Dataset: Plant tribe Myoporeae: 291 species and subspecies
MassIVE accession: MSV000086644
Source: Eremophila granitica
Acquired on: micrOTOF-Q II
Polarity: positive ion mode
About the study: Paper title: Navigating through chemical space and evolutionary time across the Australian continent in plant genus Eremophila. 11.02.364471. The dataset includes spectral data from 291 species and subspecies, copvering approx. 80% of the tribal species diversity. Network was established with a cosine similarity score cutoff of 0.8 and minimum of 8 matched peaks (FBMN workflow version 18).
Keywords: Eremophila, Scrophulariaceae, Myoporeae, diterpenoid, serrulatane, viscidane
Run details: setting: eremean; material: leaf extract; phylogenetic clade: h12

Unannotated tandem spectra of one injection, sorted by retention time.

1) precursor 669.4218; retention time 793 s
273.2186 71 | 299.1997 71 | 317.2106 1000 | 318.2132 208 | 335.2205 241 | 336.2241 45

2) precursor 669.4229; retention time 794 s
273.2188 64 | 299.1995 83 | 317.2107 1000 | 318.2139 202 | 335.2207 260 | 336.2237 51

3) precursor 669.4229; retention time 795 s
273.2208 58 | 299.2004 88 | 317.2106 1000 | 318.2139 202 | 335.2206 233 | 336.2224 50

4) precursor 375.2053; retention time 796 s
67.0535 141 | 83.0495 638 | 95.0490 1000 | 95.0843 148 | 133.0997 196 | 191.1401 167 | 201.1288 551 | 202.1309 109 | 269.1931 110 | 315.1937 309

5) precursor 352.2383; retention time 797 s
95.0857 480 | 109.1004 329 | 119.0868 345 | 121.1001 334 | 133.1011 337 | 147.1145 321 | 253.1927 323 | 299.1989 604 | 317.2119 1000 | 318.2194 312

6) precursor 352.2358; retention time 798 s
95.0853 343 | 107.0864 286 | 109.1019 246 | 119.0850 259 | 121.1005 334 | 135.1180 245 | 149.1320 242 | 151.0747 290 | 299.2003 365 | 317.2107 1000

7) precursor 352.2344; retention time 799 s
81.0684 301 | 95.0853 324 | 107.0849 395 | 119.0854 286 | 121.1029 229 | 133.1015 228 | 135.1175 298 | 147.1149 276 | 299.1993 496 | 317.2095 1000

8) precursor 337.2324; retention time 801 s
81.0703 613 | 95.0852 1000 | 107.0860 733 | 109.1007 717 | 119.0864 443 | 121.1005 637 | 133.1011 505 | 147.1165 446 | 149.1327 434 | 151.0743 537

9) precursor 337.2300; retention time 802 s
81.0691 717 | 93.0706 521 | 95.0849 1000 | 107.0868 816 | 109.1017 785 | 119.0856 597 | 121.1015 602 | 135.1170 514 | 147.1177 557 | 151.0764 542

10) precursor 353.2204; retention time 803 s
95.0846 966 | 107.0855 1000 | 109.1012 830 | 119.0837 597 | 121.1006 613 | 123.1164 829 | 133.1011 771 | 135.0799 715 | 163.0760 731 | 317.2098 926

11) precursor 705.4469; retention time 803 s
287.1927 49 | 299.1934 79 | 301.2214 49 | 317.2194 86 | 319.2247 71 | 333.2099 71 | 335.2144 84 | 337.2333 143 | 353.2321 1000 | 354.2357 207

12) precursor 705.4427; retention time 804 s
299.2055 41 | 317.2105 105 | 319.2263 58 | 335.2178 110 | 337.2412 57 | 353.2324 1000 | 354.2364 228 | 355.2602 37

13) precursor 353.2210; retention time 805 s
81.0695 605 | 95.0858 618 | 107.0849 1000 | 109.1011 674 | 119.0846 413 | 121.1001 571 | 123.1164 631 | 133.1017 506 | 135.0807 854 | 163.0757 646

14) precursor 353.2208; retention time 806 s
81.0696 607 | 95.0851 628 | 107.0857 954 | 109.1008 765 | 121.1013 643 | 123.1166 567 | 133.1007 606 | 135.0796 1000 | 153.0907 495 | 163.0746 639

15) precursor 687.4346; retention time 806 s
289.2097 43 | 299.2056 55 | 317.2131 70 | 333.1958 62 | 335.2181 177 | 336.2093 43 | 337.2314 48 | 353.2310 1000 | 354.2416 264 | 355.2473 64

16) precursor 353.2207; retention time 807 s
81.0693 454 | 95.0857 633 | 107.0853 729 | 109.1014 671 | 121.1010 561 | 123.1167 562 | 133.1006 511 | 135.0799 1000 | 147.1159 447 | 163.0753 639

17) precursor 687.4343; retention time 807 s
199.0910 33 | 299.1913 64 | 317.2186 88 | 335.2200 244 | 336.2163 50 | 353.2314 1000 | 354.2382 218 | 355.2813 44

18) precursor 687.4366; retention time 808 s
317.2071 113 | 335.2238 233 | 336.2171 55 | 353.2335 1000 | 354.2363 197

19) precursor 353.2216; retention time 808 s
81.0702 655 | 93.0704 608 | 95.0851 637 | 107.0858 1000 | 109.1003 792 | 121.1004 624 | 123.1167 632 | 133.1015 567 | 135.0791 986 | 163.0757 705

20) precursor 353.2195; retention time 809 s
81.0699 565 | 93.0692 495 | 95.0850 746 | 107.0853 1000 | 109.1018 626 | 121.1014 605 | 123.1160 686 | 133.0991 550 | 135.0807 801 | 163.0751 505

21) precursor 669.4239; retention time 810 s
107.0858 75 | 165.0906 82 | 255.2105 144 | 271.2006 78 | 273.2137 64 | 299.2007 243 | 317.2097 1000 | 318.2126 205 | 335.2231 705 | 336.2245 177

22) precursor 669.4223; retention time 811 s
107.0847 65 | 135.1186 55 | 255.2083 141 | 271.2065 57 | 273.2195 78 | 299.1980 216 | 317.2111 1000 | 318.2133 199 | 335.2206 784 | 336.2230 150

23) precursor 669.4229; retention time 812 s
107.0865 67 | 135.1167 63 | 255.2084 127 | 271.2061 54 | 273.2195 60 | 299.2015 191 | 317.2104 1000 | 318.2161 209 | 335.2204 823 | 336.2258 161

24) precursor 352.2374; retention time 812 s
81.0690 402 | 93.0699 378 | 95.0862 555 | 107.0854 1000 | 109.1005 507 | 119.0857 460 | 133.1020 515 | 135.1163 565 | 145.1035 387 | 317.2079 456

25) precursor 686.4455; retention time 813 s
299.1986 45 | 317.2096 347 | 318.2144 71 | 335.2204 1000 | 336.2224 171 | 352.2468 44 | 353.2323 102

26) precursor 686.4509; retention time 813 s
299.2012 57 | 317.2112 332 | 318.2153 56 | 335.2205 1000 | 336.2271 150 | 353.2313 105

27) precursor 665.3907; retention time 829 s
99.0828 80 | 107.0856 72 | 269.1911 138 | 270.1913 82 | 287.1992 110 | 297.1838 302 | 315.1958 1000 | 316.2020 213 | 333.2077 784 | 334.2059 210

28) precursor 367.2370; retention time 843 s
95.0879 296 | 107.0877 382 | 123.1173 444 | 133.1017 1000 | 135.1167 337 | 151.1112 379 | 175.1509 299 | 271.2071 294 | 299.2005 635 | 317.2099 314

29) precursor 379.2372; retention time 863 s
95.0853 1000 | 107.0854 560 | 109.1019 545 | 121.1007 524 | 123.1169 797 | 133.1000 709 | 147.1185 713 | 185.1322 497 | 255.2091 537 | 301.2145 929

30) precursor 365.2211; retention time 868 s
95.0854 567 | 107.0855 668 | 109.0996 711 | 131.0850 627 | 133.1012 1000 | 147.1165 604 | 269.1909 722 | 279.1721 595 | 297.1845 918 | 315.1929 628

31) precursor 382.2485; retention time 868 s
161.1332 262 | 185.1310 264 | 269.1900 482 | 279.1738 344 | 287.2005 487 | 289.2152 386 | 297.1847 887 | 315.1927 1000 | 316.1998 282 | 347.2207 345

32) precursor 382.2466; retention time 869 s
109.1010 234 | 121.0994 222 | 133.1026 273 | 173.1322 228 | 269.1912 332 | 279.1749 262 | 287.2002 426 | 297.1853 681 | 315.1947 1000 | 347.2189 369

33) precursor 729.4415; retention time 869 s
287.2008 58 | 289.2150 109 | 297.1832 71 | 315.1956 332 | 316.1982 68 | 333.2088 74 | 347.2213 1000 | 348.2246 214 | 365.2313 299 | 366.2362 70

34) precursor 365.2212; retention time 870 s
107.0855 566 | 109.1008 563 | 121.1012 629 | 133.1008 1000 | 147.1161 737 | 161.1326 574 | 185.1326 653 | 269.1892 966 | 297.1852 944 | 315.1944 852

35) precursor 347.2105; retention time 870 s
81.0704 427 | 93.0697 591 | 105.0696 555 | 107.0851 630 | 121.0996 495 | 131.0857 434 | 133.1005 1000 | 135.1140 512 | 147.1171 641 | 185.1308 512

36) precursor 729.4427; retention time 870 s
287.2003 63 | 289.2157 95 | 297.1835 70 | 315.1944 315 | 316.1989 72 | 333.2054 83 | 347.2209 1000 | 348.2248 203 | 365.2315 313 | 366.2356 64

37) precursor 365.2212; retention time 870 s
107.0860 742 | 109.1009 654 | 121.1014 656 | 133.1008 1000 | 147.1158 684 | 161.1325 691 | 185.1322 776 | 269.1897 751 | 297.1844 972 | 315.1949 956

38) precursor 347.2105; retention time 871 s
81.0694 438 | 93.0700 488 | 105.0697 469 | 107.0852 602 | 119.0848 558 | 121.1026 399 | 131.0848 495 | 133.1007 1000 | 135.1170 416 | 147.1167 424

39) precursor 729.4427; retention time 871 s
287.2000 55 | 289.2157 97 | 297.1843 78 | 315.1942 318 | 316.1985 58 | 333.2054 76 | 347.2205 1000 | 348.2249 211 | 365.2310 310 | 366.2358 60

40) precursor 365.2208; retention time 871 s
95.0849 580 | 107.0846 565 | 109.1009 672 | 133.1007 1000 | 147.1161 767 | 161.1316 610 | 185.1324 567 | 269.1905 757 | 297.1835 871 | 315.1944 673

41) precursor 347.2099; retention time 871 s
81.0691 695 | 93.0708 669 | 105.0712 631 | 107.0846 1000 | 119.0853 749 | 121.1004 553 | 131.0849 504 | 133.1009 972 | 147.1171 635 | 195.1166 508

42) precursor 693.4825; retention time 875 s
301.2144 268 | 303.2310 190 | 319.2262 782 | 321.2404 200 | 337.2398 471 | 339.2519 1000 | 340.2568 197 | 355.2504 275 | 675.4886 627 | 676.4762 278

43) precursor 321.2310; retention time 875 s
67.0538 498 | 69.0696 773 | 81.0700 728 | 93.0687 818 | 95.0845 1000 | 107.0849 937 | 109.1018 742 | 119.0839 592 | 121.1026 549 | 123.1159 585

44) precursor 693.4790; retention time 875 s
301.2145 289 | 303.2279 278 | 319.2246 900 | 321.2393 321 | 337.2350 586 | 339.2541 1000 | 340.2558 360 | 657.4761 206 | 675.4784 693 | 676.4836 375

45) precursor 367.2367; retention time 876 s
95.0855 715 | 107.0865 854 | 109.1006 604 | 121.1010 722 | 133.1004 1000 | 147.1153 659 | 161.1322 672 | 269.1873 636 | 297.1854 656 | 315.1973 791

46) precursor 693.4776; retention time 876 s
301.2191 239 | 303.2329 221 | 319.2275 783 | 320.2371 221 | 321.2436 294 | 337.2342 481 | 339.2503 1000 | 657.4787 211 | 675.4830 714 | 676.4897 362

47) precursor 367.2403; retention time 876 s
95.0852 892 | 107.0852 609 | 109.1004 696 | 119.0863 749 | 121.1001 814 | 133.1010 1000 | 147.1145 747 | 185.1319 710 | 269.1895 601 | 315.1954 673

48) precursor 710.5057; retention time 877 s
319.2220 43 | 337.2345 90 | 339.2462 159 | 340.2505 67 | 675.4720 80 | 676.4888 60 | 693.4875 1000 | 694.4948 534 | 695.4148 53 | 695.4907 110

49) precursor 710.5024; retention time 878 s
319.2227 58 | 337.2459 109 | 339.2550 146 | 340.2484 54 | 355.2576 54 | 388.2237 51 | 675.4827 72 | 693.4923 1000 | 694.4926 416 | 695.4908 111

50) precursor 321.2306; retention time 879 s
69.0701 466 | 81.0694 736 | 93.0699 410 | 95.0845 1000 | 105.0694 473 | 107.0852 629 | 109.1009 545 | 121.1003 563 | 123.1167 531 | 133.1019 436

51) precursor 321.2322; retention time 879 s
67.0538 485 | 81.0697 664 | 93.0695 638 | 95.0858 1000 | 107.0859 714 | 109.1008 506 | 119.0850 443 | 121.1010 606 | 123.1149 447 | 135.1147 455

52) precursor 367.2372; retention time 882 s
109.1014 293 | 119.0857 422 | 121.0999 366 | 133.1008 726 | 147.1162 663 | 175.1469 1000 | 211.1460 555 | 253.1956 346 | 271.2080 299 | 299.1998 372

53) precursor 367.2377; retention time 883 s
119.0861 523 | 121.1003 397 | 133.1009 624 | 147.1165 764 | 161.1316 410 | 175.1485 1000 | 197.1319 397 | 211.1483 426 | 253.1935 499 | 299.1979 596

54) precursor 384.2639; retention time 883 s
147.1165 423 | 175.1467 784 | 197.1345 363 | 211.1459 450 | 253.1941 652 | 271.2050 394 | 299.1987 1000 | 317.2104 480 | 331.2280 359 | 349.2395 554

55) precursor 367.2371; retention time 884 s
105.0693 337 | 119.0863 356 | 121.1008 346 | 133.1009 582 | 147.1176 585 | 175.1472 1000 | 197.1321 379 | 211.1461 604 | 253.1924 445 | 299.2005 488

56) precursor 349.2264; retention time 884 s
95.0851 281 | 105.0687 516 | 107.0854 237 | 119.0870 338 | 121.1023 396 | 133.0999 629 | 147.1166 519 | 161.1326 432 | 173.1326 214 | 175.1471 1000

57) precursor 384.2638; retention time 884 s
147.1164 498 | 175.1490 827 | 211.1464 484 | 229.1577 315 | 253.1935 577 | 271.2013 550 | 299.2013 1000 | 317.2097 438 | 331.2262 359 | 349.2366 532

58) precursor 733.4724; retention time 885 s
271.2290 53 | 299.1985 79 | 317.2069 144 | 331.2263 310 | 332.2238 113 | 349.2359 1000 | 350.2411 272 | 351.2441 54 | 367.2486 604 | 368.2456 143

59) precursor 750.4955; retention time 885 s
313.2210 33 | 317.2107 43 | 331.2307 79 | 349.2349 471 | 350.2370 93 | 367.2482 1000 | 368.2504 206 | 384.2812 43

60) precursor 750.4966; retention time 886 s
331.2302 90 | 349.2365 368 | 350.2435 93 | 367.2483 1000 | 368.2534 226 | 369.2438 63 | 384.2689 76

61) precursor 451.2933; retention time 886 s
95.0492 114 | 121.1001 98 | 123.1174 255 | 133.0999 94 | 135.1180 106 | 207.1399 97 | 285.2212 195 | 303.2314 1000 | 304.2346 153 | 321.2376 246

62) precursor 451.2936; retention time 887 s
95.0502 185 | 95.0850 131 | 113.0596 167 | 121.1000 137 | 123.1151 341 | 267.2115 133 | 285.2204 262 | 303.2304 1000 | 304.2317 189 | 321.2424 212

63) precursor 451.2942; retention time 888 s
95.0471 200 | 95.0854 129 | 109.1012 137 | 113.0591 132 | 123.1161 280 | 267.2104 135 | 285.2201 257 | 303.2292 1000 | 304.2351 222 | 321.2434 232

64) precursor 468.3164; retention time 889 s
95.0466 115 | 123.1140 145 | 135.1165 110 | 285.2181 270 | 303.2300 1000 | 304.2314 325 | 321.2357 354 | 322.2529 174 | 433.2860 201 | 434.2866 99

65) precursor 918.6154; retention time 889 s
433.2918 93 | 434.2995 66 | 451.3035 1000 | 452.3165 315 | 453.3245 60 | 468.3257 115 | 469.4179 50

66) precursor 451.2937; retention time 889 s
95.0492 211 | 95.0860 180 | 109.1022 165 | 113.0591 149 | 123.1173 330 | 267.2106 128 | 285.2205 309 | 303.2308 1000 | 304.2351 275 | 321.2404 312

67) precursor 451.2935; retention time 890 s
95.0495 205 | 95.0857 166 | 109.1023 149 | 121.1023 147 | 123.1157 329 | 135.1157 115 | 285.2188 243 | 303.2316 1000 | 304.2337 209 | 321.2426 164

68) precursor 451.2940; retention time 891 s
95.0483 226 | 95.0857 196 | 109.1023 127 | 121.1013 128 | 123.1166 339 | 267.2072 143 | 285.2214 254 | 303.2300 1000 | 304.2305 235 | 321.2426 239

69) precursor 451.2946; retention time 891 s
95.0512 156 | 109.1000 178 | 113.0596 210 | 121.1025 172 | 123.1159 359 | 257.2271 156 | 285.2208 265 | 303.2307 1000 | 304.2305 204 | 321.2415 283

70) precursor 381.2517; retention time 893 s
81.0701 277 | 95.0858 472 | 107.0852 402 | 109.1011 472 | 121.1014 462 | 123.1167 601 | 135.1157 425 | 147.1147 419 | 285.2184 293 | 303.2304 1000

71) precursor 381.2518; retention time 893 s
95.0849 529 | 107.0846 451 | 109.1007 473 | 121.1030 379 | 123.1161 702 | 133.1010 336 | 135.1173 337 | 147.1154 313 | 285.2206 310 | 303.2290 1000

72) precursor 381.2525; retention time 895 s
81.0691 289 | 95.0858 474 | 107.0849 336 | 109.1005 397 | 121.1014 403 | 123.1161 591 | 133.1001 272 | 161.1316 280 | 285.2206 346 | 303.2320 1000

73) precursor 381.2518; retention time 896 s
81.0691 339 | 95.0853 648 | 107.0851 377 | 109.1012 438 | 121.1012 435 | 123.1162 688 | 135.1160 337 | 147.1151 314 | 285.2193 363 | 303.2309 1000

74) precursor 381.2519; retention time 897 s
81.0693 319 | 95.0853 623 | 107.0858 370 | 109.1017 451 | 121.1010 419 | 123.1159 702 | 135.1163 331 | 149.1322 300 | 285.2195 360 | 303.2318 1000

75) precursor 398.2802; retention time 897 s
95.0865 127 | 107.0829 119 | 109.0992 135 | 121.0998 143 | 123.1147 240 | 267.2081 155 | 285.2215 241 | 303.2294 1000 | 304.2305 274 | 321.2392 154

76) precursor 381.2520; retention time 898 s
81.0696 302 | 95.0859 507 | 107.0853 343 | 109.1002 451 | 121.1006 473 | 123.1166 683 | 133.1009 312 | 147.1171 305 | 285.2215 300 | 303.2310 1000

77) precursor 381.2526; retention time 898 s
81.0696 327 | 95.0860 588 | 107.0856 331 | 109.1003 383 | 121.1013 374 | 123.1164 681 | 133.1013 306 | 149.1302 271 | 285.2217 342 | 303.2314 1000

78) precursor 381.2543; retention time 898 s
81.0693 329 | 95.0859 526 | 107.0860 372 | 109.1010 433 | 121.1007 389 | 123.1174 616 | 135.1156 315 | 149.1319 309 | 285.2199 381 | 303.2306 1000

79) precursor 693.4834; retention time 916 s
301.2141 130 | 303.2310 100 | 319.2258 233 | 321.2496 108 | 337.2407 185 | 339.2539 1000 | 340.2625 161 | 355.2492 404 | 356.2575 79 | 675.5036 71

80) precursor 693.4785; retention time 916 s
301.2159 69 | 303.2274 110 | 319.2263 211 | 320.2273 67 | 321.2391 166 | 337.2381 198 | 338.2359 59 | 339.2514 1000 | 340.2563 172 | 355.2469 313

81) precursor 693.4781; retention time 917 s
303.2347 84 | 319.2295 200 | 320.2282 62 | 321.2409 156 | 322.2449 73 | 337.2419 121 | 339.2518 1000 | 340.2534 251 | 355.2492 392 | 356.2615 62

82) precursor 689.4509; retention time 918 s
301.2153 360 | 317.2133 501 | 319.2233 1000 | 320.2272 259 | 337.2358 909 | 338.2428 202 | 339.2549 356 | 355.2459 339 | 671.4398 543 | 672.4439 277

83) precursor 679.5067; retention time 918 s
297.1983 63 | 303.2253 133 | 305.2442 170 | 321.2467 95 | 322.2656 68 | 323.2581 166 | 339.2515 1000 | 340.2566 154 | 341.2700 307 | 356.3194 68

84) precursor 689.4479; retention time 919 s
301.2191 222 | 317.2079 453 | 319.2254 1000 | 320.2262 213 | 335.2172 170 | 337.2385 854 | 339.2491 165 | 355.2478 304 | 671.4578 442 | 672.4547 188

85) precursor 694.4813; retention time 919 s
301.2090 75 | 303.2343 86 | 319.2253 269 | 321.2416 207 | 337.2327 113 | 339.2524 1000 | 340.2555 245 | 355.2491 478 | 356.2572 87 | 675.4781 59

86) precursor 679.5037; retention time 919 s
303.2289 101 | 305.2509 276 | 306.2541 56 | 321.2352 121 | 323.2552 144 | 336.9495 52 | 339.2519 1000 | 340.2546 205 | 341.2676 448 | 342.2701 111

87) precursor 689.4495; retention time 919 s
301.2175 254 | 317.2142 307 | 319.2260 1000 | 320.2277 223 | 337.2383 672 | 338.2412 199 | 339.2477 169 | 355.2480 222 | 671.4504 440 | 672.4622 146

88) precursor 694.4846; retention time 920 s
303.2319 108 | 319.2227 166 | 320.2274 74 | 321.2371 118 | 337.2345 183 | 339.2535 1000 | 340.2579 183 | 355.2472 314 | 356.2570 75 | 675.4792 84

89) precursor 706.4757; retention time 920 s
301.2176 179 | 317.2092 428 | 319.2274 874 | 337.2372 768 | 339.2478 286 | 355.2503 457 | 671.4541 1000 | 672.4436 478 | 689.4585 816 | 690.4597 598

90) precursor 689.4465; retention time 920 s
301.2158 285 | 317.2119 483 | 318.2057 117 | 319.2248 1000 | 320.2315 246 | 337.2350 910 | 338.2392 199 | 355.2464 386 | 671.4489 560 | 672.4564 259

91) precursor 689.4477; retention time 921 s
301.2149 235 | 317.2133 345 | 319.2275 1000 | 320.2328 134 | 337.2402 682 | 338.2358 222 | 355.2467 252 | 671.4507 494 | 672.4543 255 | 689.4572 188

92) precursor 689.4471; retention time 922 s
301.2169 224 | 317.2105 426 | 319.2268 1000 | 320.2269 159 | 335.2228 160 | 337.2382 843 | 338.2422 145 | 355.2473 231 | 671.4469 451 | 672.4509 221

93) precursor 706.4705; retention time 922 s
317.2140 413 | 319.2277 586 | 335.2236 189 | 337.2350 767 | 338.2305 194 | 355.2496 403 | 671.4464 726 | 672.4564 292 | 689.4583 1000 | 690.4626 606

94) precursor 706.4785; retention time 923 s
317.2126 249 | 319.2261 740 | 335.2221 175 | 337.2353 785 | 339.2505 236 | 355.2484 270 | 671.4533 654 | 672.4549 249 | 689.4621 1000 | 690.4678 333

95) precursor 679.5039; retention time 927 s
271.2447 188 | 301.2129 168 | 319.2238 190 | 625.4828 412 | 626.4813 253 | 643.4829 312 | 661.5011 1000 | 662.4987 556 | 663.5125 176 | 679.5091 608

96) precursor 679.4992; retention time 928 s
271.2368 197 | 319.2252 151 | 325.2754 125 | 625.4797 322 | 626.4678 201 | 643.4954 230 | 644.4875 165 | 661.4995 1000 | 662.4990 413 | 663.4881 121

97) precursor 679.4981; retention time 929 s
301.2121 195 | 307.2737 138 | 319.2272 210 | 337.2343 164 | 625.4863 379 | 626.4758 137 | 643.4993 143 | 643.5435 170 | 661.5026 1000 | 662.5013 390

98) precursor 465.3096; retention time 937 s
81.0684 265 | 95.0815 142 | 107.0829 168 | 109.0647 1000 | 123.1160 190 | 147.0410 138 | 285.2180 341 | 303.2283 741 | 304.2342 187 | 321.2445 280

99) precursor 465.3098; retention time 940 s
81.0693 374 | 95.0844 108 | 109.0643 1000 | 123.1166 246 | 127.0750 179 | 275.2357 113 | 285.2201 186 | 303.2319 716 | 304.2317 201 | 321.2415 196

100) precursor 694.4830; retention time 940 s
319.2266 1000 | 320.2353 214 | 321.2377 184 | 337.2376 742 | 339.2541 914 | 340.2573 219 | 355.2490 195 | 675.4870 449 | 676.4958 217 | 694.4916 201

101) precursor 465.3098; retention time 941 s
81.0703 297 | 95.0847 137 | 109.0643 1000 | 123.1169 197 | 127.0759 155 | 257.2266 96 | 285.2208 203 | 303.2321 719 | 304.2330 172 | 321.2425 211

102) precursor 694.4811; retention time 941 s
301.2164 285 | 319.2268 1000 | 337.2335 598 | 338.2367 168 | 339.2522 915 | 340.2636 245 | 355.2483 171 | 675.4780 680 | 676.4808 269 | 694.4865 255

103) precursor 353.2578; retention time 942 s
93.0694 514 | 95.0847 1000 | 107.0849 720 | 109.1003 748 | 121.1017 753 | 123.1173 819 | 133.1010 508 | 135.1161 609 | 147.1161 466 | 187.1493 452

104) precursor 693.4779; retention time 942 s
301.2114 201 | 319.2266 1000 | 320.2263 174 | 337.2393 439 | 338.2391 153 | 339.2509 649 | 340.2522 161 | 675.4788 330 | 676.4835 167 | 693.4880 272

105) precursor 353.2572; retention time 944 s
81.0695 525 | 95.0853 1000 | 107.0856 778 | 109.1007 842 | 119.0843 433 | 121.1005 797 | 123.1160 875 | 135.1162 677 | 147.1179 505 | 149.1321 417

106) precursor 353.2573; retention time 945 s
81.0698 491 | 93.0689 573 | 95.0855 1000 | 107.0861 721 | 109.1016 864 | 121.1012 884 | 123.1177 848 | 135.1166 554 | 147.1151 492 | 149.1324 535

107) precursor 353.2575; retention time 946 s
81.0698 437 | 95.0854 1000 | 107.0858 804 | 109.1019 818 | 121.1022 665 | 123.1173 847 | 135.1173 614 | 147.1178 472 | 161.1317 446 | 187.1465 446

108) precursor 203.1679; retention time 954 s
67.0544 183 | 79.0515 198 | 81.0699 228 | 91.0563 244 | 105.0694 1000 | 107.0857 146 | 109.1003 212 | 119.0858 562 | 133.0999 175 | 147.1197 364

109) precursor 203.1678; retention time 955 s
67.0557 191 | 81.0695 184 | 91.0529 433 | 93.0709 176 | 95.0857 250 | 105.0703 1000 | 109.1005 191 | 119.0847 535 | 133.1009 329 | 147.1164 430

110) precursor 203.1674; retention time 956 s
79.0537 251 | 81.0696 339 | 91.0539 500 | 95.0859 352 | 105.0698 1000 | 107.0852 275 | 109.1030 238 | 119.0855 790 | 133.1015 428 | 147.1166 533

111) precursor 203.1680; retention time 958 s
67.0547 210 | 81.0706 281 | 91.0544 434 | 93.0717 196 | 95.0856 253 | 105.0698 1000 | 119.0857 576 | 133.1011 298 | 147.1165 532 | 161.1332 181

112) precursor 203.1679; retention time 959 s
67.0545 154 | 79.0535 163 | 81.0693 165 | 91.0537 472 | 93.0696 232 | 95.0858 374 | 105.0701 1000 | 119.0855 466 | 133.1019 261 | 147.1171 470

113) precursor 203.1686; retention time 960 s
67.0538 347 | 81.0703 474 | 91.0547 479 | 93.0701 218 | 95.0852 388 | 105.0698 1000 | 119.0844 594 | 133.0999 302 | 147.1162 520 | 161.1346 238

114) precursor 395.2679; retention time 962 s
81.0691 352 | 95.0847 476 | 107.0858 296 | 109.1021 456 | 121.1004 352 | 123.1154 687 | 161.1328 392 | 285.2203 301 | 303.2302 1000 | 304.2312 258

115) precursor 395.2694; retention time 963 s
95.0855 450 | 107.0869 296 | 109.1012 471 | 121.1015 285 | 123.1162 598 | 149.1335 272 | 161.1307 273 | 285.2244 269 | 303.2306 1000 | 304.2345 268

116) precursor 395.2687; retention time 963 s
95.0853 503 | 107.0868 359 | 109.1007 363 | 121.1000 466 | 123.1166 623 | 147.1145 355 | 285.2176 477 | 303.2315 1000 | 304.2354 322 | 321.2352 286

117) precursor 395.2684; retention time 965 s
81.0689 299 | 95.0853 543 | 107.0854 444 | 109.1000 411 | 123.1157 769 | 133.1017 302 | 135.1139 377 | 145.0984 302 | 285.2185 302 | 303.2324 1000

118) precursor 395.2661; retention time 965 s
95.0852 589 | 107.0844 287 | 109.1019 333 | 121.1014 384 | 123.1163 618 | 133.0997 287 | 135.1171 311 | 285.2183 354 | 303.2312 1000 | 304.2345 407
